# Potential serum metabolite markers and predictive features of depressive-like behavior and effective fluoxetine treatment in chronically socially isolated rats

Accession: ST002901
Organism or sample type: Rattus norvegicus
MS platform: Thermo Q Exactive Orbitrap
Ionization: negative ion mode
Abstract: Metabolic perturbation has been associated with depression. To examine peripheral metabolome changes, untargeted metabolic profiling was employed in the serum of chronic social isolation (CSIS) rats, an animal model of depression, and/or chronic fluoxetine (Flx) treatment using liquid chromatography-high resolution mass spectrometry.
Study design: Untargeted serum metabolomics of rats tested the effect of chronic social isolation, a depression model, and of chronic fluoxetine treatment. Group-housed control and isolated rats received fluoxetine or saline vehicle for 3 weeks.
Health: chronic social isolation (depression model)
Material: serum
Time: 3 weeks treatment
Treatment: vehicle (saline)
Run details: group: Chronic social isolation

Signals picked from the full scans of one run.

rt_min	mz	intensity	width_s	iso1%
16.18	508.1647	3.9e4	13	-
16.18	100.0575	3.9e4	13	-
16.18	399.1007	3.6e4	16	-
16.18	226.0699	3.4e4	13	-
16.18	244.0939	3.2e4	13	-
16.18	262.9978	3.0e4	13	-
16.18	315.9661	2.9e4	13	-
16.18	209.9977	2.7e4	16	-
16.18	88.0046	2.6e4	806	-
16.18	379.0499	2.5e4	13	-
16.18	112.9911	2.1e4	46	-
16.18	216.1357	2.1e4	20	-
16.18	192.0367	2.0e4	16	-
16.18	214.0183	1.9e4	20	-
16.18	408.1116	1.6e4	16	-
16.18	252.0294	1.5e4	13	-
16.18	102.0207	1.5e4	345	-
16.18	157.0515	1.3e4	50	-
16.18	112.0054	1.1e4	242	-
16.18	306.9188	9.5e3	27	-
16.24	239.0401	1.0e5	23	-
16.24	212.0213	5.1e4	20	-
16.24	88.9888	1.1e4	46	-
16.29	266.0755	5.5e4	17	-
16.29	89.0157	4.6e4	33	-
16.29	129.0206	3.6e4	66	-
16.29	290.0368	2.1e4	17	-
16.29	243.9581	1.9e4	20	-
16.29	248.0509	1.9e4	20	-
16.29	275.0870	1.1e4	20	-
16.29	334.0629	9.9e3	20	-
16.35	146.9671	1.9e5	20	-
16.35	134.8663	9.4e4	10	-
16.35	243.9679	4.3e4	17	-
16.35	118.0604	7.8e3	126	-
16.46	201.0387	2.1e5	33	8
16.46	71.0139	9.1e4	53	-
16.46	89.0340	4.1e4	50	-
16.46	173.0468	2.6e4	23	-
16.46	328.1737	1.7e4	13	-
